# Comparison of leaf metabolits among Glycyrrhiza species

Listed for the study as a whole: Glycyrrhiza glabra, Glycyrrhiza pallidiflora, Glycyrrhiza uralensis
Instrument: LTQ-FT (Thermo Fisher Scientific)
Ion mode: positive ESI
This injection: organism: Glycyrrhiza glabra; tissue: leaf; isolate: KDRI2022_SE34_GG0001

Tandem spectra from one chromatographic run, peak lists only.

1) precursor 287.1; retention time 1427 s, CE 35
185.0; 100

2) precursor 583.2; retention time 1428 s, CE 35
421.1; 7
445.1; 6
462.9; 4
499.2; 4
511.2; 10
529.1; 12
547.1; 81
565.1; 100

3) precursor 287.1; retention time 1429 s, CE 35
185.0; 100

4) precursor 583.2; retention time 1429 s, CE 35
445.2; 10
511.1; 6
529.0; 13
547.1; 85
565.1; 100

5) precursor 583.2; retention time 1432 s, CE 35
445.1; 6
463.1; 5
475.2; 4
511.2; 5
529.1; 14
547.2; 76
565.1; 100

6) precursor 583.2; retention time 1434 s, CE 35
445.1; 7
475.0; 4
511.2; 6
529.2; 15
547.2; 79
565.1; 100

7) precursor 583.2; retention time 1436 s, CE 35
445.2; 7
463.0; 5
475.1; 4
511.1; 7
529.1; 15
547.1; 78
565.2; 100

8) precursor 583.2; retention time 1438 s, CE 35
445.1; 6
511.2; 4
529.2; 10
547.1; 71
565.1; 100

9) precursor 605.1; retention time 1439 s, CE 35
425.2; 11
443.2; 17
485.2; 7
515.2; 6
545.2; 5
551.1; 6
569.1; 33
587.2; 100

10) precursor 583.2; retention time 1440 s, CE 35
445.2; 6
463.1; 5
511.2; 5
529.1; 14
547.1; 79
565.1; 100

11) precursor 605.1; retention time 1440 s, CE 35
425.2; 13
443.1; 17
485.2; 6
515.1; 7
545.2; 5
551.1; 6
569.1; 31
587.2; 100

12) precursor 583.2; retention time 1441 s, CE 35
445.2; 5
463.1; 5
511.1; 5
529.2; 11
547.1; 76
565.1; 100

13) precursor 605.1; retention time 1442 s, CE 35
425.2; 12
443.1; 17
485.2; 7
515.2; 7
545.2; 5
551.1; 7
569.1; 34
587.2; 100

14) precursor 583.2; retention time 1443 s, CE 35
445.1; 5
463.0; 4
511.1; 4
529.0; 12
547.1; 76
565.1; 100

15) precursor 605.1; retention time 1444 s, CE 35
425.1; 12
443.3; 18
485.2; 6
515.2; 6
545.2; 5
551.1; 7
569.1; 33
587.2; 100

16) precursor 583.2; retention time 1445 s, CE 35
445.0; 6
463.1; 5
511.0; 5
529.2; 10
547.2; 72
565.1; 100

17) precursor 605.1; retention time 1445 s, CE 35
425.1; 13
443.2; 17
485.1; 7
515.2; 6
545.2; 5
551.2; 6
569.2; 33
587.2; 100

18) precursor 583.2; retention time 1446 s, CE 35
445.2; 6
529.2; 12
547.1; 71
565.1; 100

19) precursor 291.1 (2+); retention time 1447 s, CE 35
123.0; 97
139.1; 100
147.1; 9
151.0; 26
165.1; 49
273.1; 21

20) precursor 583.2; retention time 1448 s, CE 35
445.1; 9
511.1; 5
529.1; 16
547.1; 77
564.6; 6
565.2; 100

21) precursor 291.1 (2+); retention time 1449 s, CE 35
123.0; 100
139.0; 100
147.1; 8
151.0; 28
165.0; 49
273.1; 24

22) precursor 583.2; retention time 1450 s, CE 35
445.1; 8
511.2; 6
529.0; 12
547.2; 77
565.1; 100

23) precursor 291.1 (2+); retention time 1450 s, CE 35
123.1; 98
139.0; 100
147.1; 8
151.0; 26
165.0; 47
273.1; 21

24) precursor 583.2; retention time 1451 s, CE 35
445.1; 5
463.0; 5
529.1; 13
547.2; 80
565.1; 100

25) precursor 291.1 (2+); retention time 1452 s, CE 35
123.0; 100
139.0; 96
147.1; 7
151.1; 25
165.1; 46
273.0; 21

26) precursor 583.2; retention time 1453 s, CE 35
445.1; 10
462.9; 4
511.1; 6
529.1; 11
547.2; 70
565.1; 100

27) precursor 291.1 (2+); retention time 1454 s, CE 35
123.1; 100
139.0; 100
147.1; 9
151.1; 25
165.1; 46
273.0; 19

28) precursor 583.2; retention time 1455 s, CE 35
379.3; 4
421.0; 7
427.1; 6
445.1; 7
463.2; 8
466.9; 6
498.8; 6
501.9; 6
529.2; 20
547.2; 64
565.2; 100

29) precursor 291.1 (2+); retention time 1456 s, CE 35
123.0; 97
139.1; 100
147.0; 9
151.1; 25
165.0; 46
273.0; 20

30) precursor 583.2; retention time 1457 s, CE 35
379.3; 6
396.2; 7
421.1; 11
427.1; 7
445.0; 8
463.1; 5
475.3; 8
502.2; 6
529.1; 6
539.1; 5
547.1; 44
565.1; 100
566.4; 9
573.3; 6

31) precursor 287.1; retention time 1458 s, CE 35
185.1; 100

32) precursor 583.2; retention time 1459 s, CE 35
379.2; 9
394.1; 5
396.3; 13
421.0; 8
451.2; 7
479.3; 5
501.6; 13
521.4; 6
525.2; 5
529.2; 14
547.1; 24
563.6; 5
565.1; 100
574.1; 7

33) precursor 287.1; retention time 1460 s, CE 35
185.1; 100

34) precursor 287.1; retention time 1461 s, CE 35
185.1; 100

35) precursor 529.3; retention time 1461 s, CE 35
325.2; 11
361.1; 5
367.1; 11
397.3; 26
409.2; 18
421.1; 8
427.2; 20
465.3; 5
475.2; 6
481.2; 34
485.2; 29
493.1; 20
507.4; 5
511.2; 100

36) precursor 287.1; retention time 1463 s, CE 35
185.0; 100

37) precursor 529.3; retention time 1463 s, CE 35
367.3; 16
391.1; 9
397.1; 13
408.4; 10
409.3; 13
451.2; 8
463.1; 11
464.5; 8
469.2; 8
481.1; 33
485.3; 31
493.0; 11
494.3; 8
511.2; 100

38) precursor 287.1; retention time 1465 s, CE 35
185.0; 100

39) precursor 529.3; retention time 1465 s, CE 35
337.1; 9
367.2; 9
409.3; 13
427.2; 22
439.2; 16
451.2; 9
453.3; 9
457.4; 7
469.2; 8
481.2; 17
485.2; 36
493.0; 11
509.2; 13
511.3; 100

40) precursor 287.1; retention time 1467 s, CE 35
185.0; 100

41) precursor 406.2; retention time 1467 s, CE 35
209.3; 7
225.1; 36
226.1; 41
243.1; 9
243.9; 7
259.2; 5
285.0; 39
286.0; 100
303.2; 11
304.1; 23
316.2; 4
346.0; 6
388.3; 6

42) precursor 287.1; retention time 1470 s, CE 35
185.1; 100

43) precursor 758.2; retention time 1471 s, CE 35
287.1; 74
288.2; 39
431.4; 4
433.1; 10
434.1; 12
449.1; 100
450.1; 92
578.0; 5
595.0; 38
596.1; 49
610.9; 36
612.0; 69
739.1; 4
740.1; 4

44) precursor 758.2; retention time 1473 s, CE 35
287.1; 58
433.1; 11
449.1; 100
450.1; 6
595.0; 42
611.0; 57

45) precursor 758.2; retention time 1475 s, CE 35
287.1; 57
288.2; 5
433.1; 12
449.1; 100
450.1; 10
594.9; 43
596.1; 7
611.0; 58
612.0; 7

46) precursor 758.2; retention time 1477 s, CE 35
287.1; 59
401.1; 6
433.2; 12
447.1; 6
448.4; 16
449.1; 100
594.4; 5
595.0; 44
610.9; 62
739.1; 4

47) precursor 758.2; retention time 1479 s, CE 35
287.1; 48
288.1; 38
401.2; 11
402.2; 12
434.1; 8
447.1; 9
448.3; 22
449.1; 85
450.1; 100
595.2; 26
596.2; 55
611.3; 31
612.0; 54
740.2; 5

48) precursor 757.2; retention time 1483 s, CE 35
287.1; 36
330.2; 6
401.2; 22
415.2; 7
429.1; 6
447.1; 100
448.1; 41
449.1; 62
594.1; 44
595.1; 42
609.1; 12
610.3; 14
611.0; 26
739.1; 7

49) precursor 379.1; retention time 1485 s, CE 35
185.1; 33
217.0; 54
289.1; 6
310.0; 36
311.1; 100

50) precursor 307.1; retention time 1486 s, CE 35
175.1; 5
261.1; 25
289.0; 100

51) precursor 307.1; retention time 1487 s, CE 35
175.1; 4
261.1; 25
289.0; 100

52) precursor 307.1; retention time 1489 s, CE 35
175.2; 4
261.0; 25
289.0; 100

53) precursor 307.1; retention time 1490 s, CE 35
175.2; 4
261.1; 25
289.1; 100

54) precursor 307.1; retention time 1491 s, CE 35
175.1; 5
261.1; 25
289.0; 100

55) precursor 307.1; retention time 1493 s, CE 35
175.2; 4
261.0; 25
289.0; 100

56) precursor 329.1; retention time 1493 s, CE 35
285.1; 100

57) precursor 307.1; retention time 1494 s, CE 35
175.1; 4
261.1; 25
289.0; 100

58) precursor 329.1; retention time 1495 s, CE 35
285.1; 100

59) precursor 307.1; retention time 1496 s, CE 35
175.1; 4
261.1; 25
289.0; 100

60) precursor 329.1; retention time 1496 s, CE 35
285.1; 100

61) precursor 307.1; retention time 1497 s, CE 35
175.2; 4
261.1; 24
289.0; 100

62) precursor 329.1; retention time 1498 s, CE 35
285.1; 100

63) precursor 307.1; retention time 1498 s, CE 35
261.1; 25
289.0; 100

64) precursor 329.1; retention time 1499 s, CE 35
285.1; 100

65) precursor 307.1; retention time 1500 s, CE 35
175.2; 4
261.1; 24
289.0; 100

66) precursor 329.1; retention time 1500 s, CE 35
285.1; 100

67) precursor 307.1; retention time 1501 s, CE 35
175.2; 4
261.1; 24
289.0; 100

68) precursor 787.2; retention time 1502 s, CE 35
317.1; 56
322.1; 4
463.2; 8
479.0; 100
625.0; 31
640.9; 48
768.1; 27
769.2; 15

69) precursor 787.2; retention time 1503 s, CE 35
317.1; 57
463.1; 10
479.0; 100
624.9; 33
640.9; 50
768.2; 7
769.2; 8

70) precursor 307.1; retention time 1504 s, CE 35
261.1; 25
289.0; 100

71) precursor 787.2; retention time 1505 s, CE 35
317.1; 54
463.1; 8
479.0; 100
624.9; 30
640.9; 49

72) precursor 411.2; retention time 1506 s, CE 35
249.2; 100
291.2; 11
321.2; 5
351.1; 9

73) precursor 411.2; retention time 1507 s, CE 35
249.2; 100
291.1; 16
351.3; 8

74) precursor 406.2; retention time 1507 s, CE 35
209.2; 5
227.2; 100
388.7; 15

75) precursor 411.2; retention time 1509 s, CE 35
185.2; 4
249.1; 100
291.2; 11
321.2; 4
351.2; 8

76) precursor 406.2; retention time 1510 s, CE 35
209.1; 6
227.1; 100
388.8; 16

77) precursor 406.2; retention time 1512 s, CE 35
209.1; 6
227.1; 100
388.8; 17

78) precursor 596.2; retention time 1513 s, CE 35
457.2; 32
458.1; 37
475.1; 12
476.1; 11
511.1; 8
512.1; 12
524.2; 7
529.1; 11
530.1; 17
542.2; 10
559.2; 21
560.2; 30
577.1; 84
578.1; 100

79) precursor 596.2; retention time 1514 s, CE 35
457.1; 14
458.1; 38
475.2; 5
476.2; 12
500.2; 7
512.2; 11
524.2; 6
530.2; 17
542.2; 10
559.1; 5
560.1; 31
577.2; 29
578.1; 100

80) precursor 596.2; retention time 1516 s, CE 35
457.1; 26
458.1; 37
475.1; 9
476.2; 10
500.2; 7
511.2; 6
512.1; 12
529.1; 10
530.1; 16
542.1; 9
559.1; 16
560.1; 31
577.1; 66
578.1; 100

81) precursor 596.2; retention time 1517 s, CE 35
457.1; 31
458.1; 37
475.1; 10
476.1; 11
511.1; 8
512.1; 11
524.3; 6
529.1; 10
530.2; 15
542.1; 9
559.2; 19
560.2; 31
577.1; 77
578.1; 100

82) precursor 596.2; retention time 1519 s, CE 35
457.1; 16
458.2; 35
475.1; 5
476.1; 11
500.2; 5
512.1; 12
524.3; 7
529.1; 6
530.1; 16
542.2; 9
559.2; 8
560.2; 29
577.1; 32
578.1; 100

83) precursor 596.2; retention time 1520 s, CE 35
457.2; 37
458.2; 29
475.1; 12
476.1; 8
511.1; 10
512.1; 10
529.1; 13
530.1; 13
541.2; 7
542.1; 7
559.1; 25
560.2; 24
577.1; 100
578.1; 80

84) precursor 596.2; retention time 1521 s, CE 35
457.1; 28
458.1; 31
475.1; 10
476.2; 10
511.2; 7
512.1; 12
524.2; 6
529.1; 9
530.1; 15
542.1; 9
559.1; 17
560.1; 27
577.1; 67
578.1; 100

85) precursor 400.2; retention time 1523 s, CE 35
127.1; 4
145.0; 10
163.0; 24
217.0; 8
241.1; 7
250.9; 60
259.0; 50
277.0; 16
294.4; 14
295.0; 100
346.9; 4
382.1; 5
382.8; 17

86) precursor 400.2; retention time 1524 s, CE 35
127.1; 5
145.0; 10
163.0; 23
217.0; 6
220.8; 4
241.2; 5
250.5; 14
251.1; 42
259.0; 46
276.9; 15
294.9; 100
346.6; 6
382.9; 19

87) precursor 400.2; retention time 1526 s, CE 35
127.1; 5
144.9; 11
163.0; 24
217.0; 7
241.2; 6
250.9; 59
258.9; 53
276.9; 15
294.4; 14
295.1; 100
346.8; 5
382.7; 22

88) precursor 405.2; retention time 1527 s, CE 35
245.0; 5
273.1; 100
275.0; 26
317.2; 5
324.1; 17
334.1; 4
387.4; 5

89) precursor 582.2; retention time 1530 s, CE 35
461.2; 9
462.1; 8
473.1; 7
474.1; 9
486.2; 6
498.1; 7
515.1; 12
516.1; 18
527.1; 7
528.1; 11
545.1; 16
546.1; 24
563.1; 79
564.1; 100

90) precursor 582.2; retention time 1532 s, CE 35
443.1; 7
444.1; 7
461.1; 7
462.1; 8
474.1; 8
498.1; 7
515.1; 11
516.2; 18
527.2; 8
528.2; 12
545.1; 16
546.1; 26
563.1; 66
564.1; 100

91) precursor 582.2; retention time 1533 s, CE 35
444.2; 12
462.1; 7
474.1; 6
486.2; 5
498.1; 9
516.2; 17
528.1; 18
546.1; 31
564.1; 100
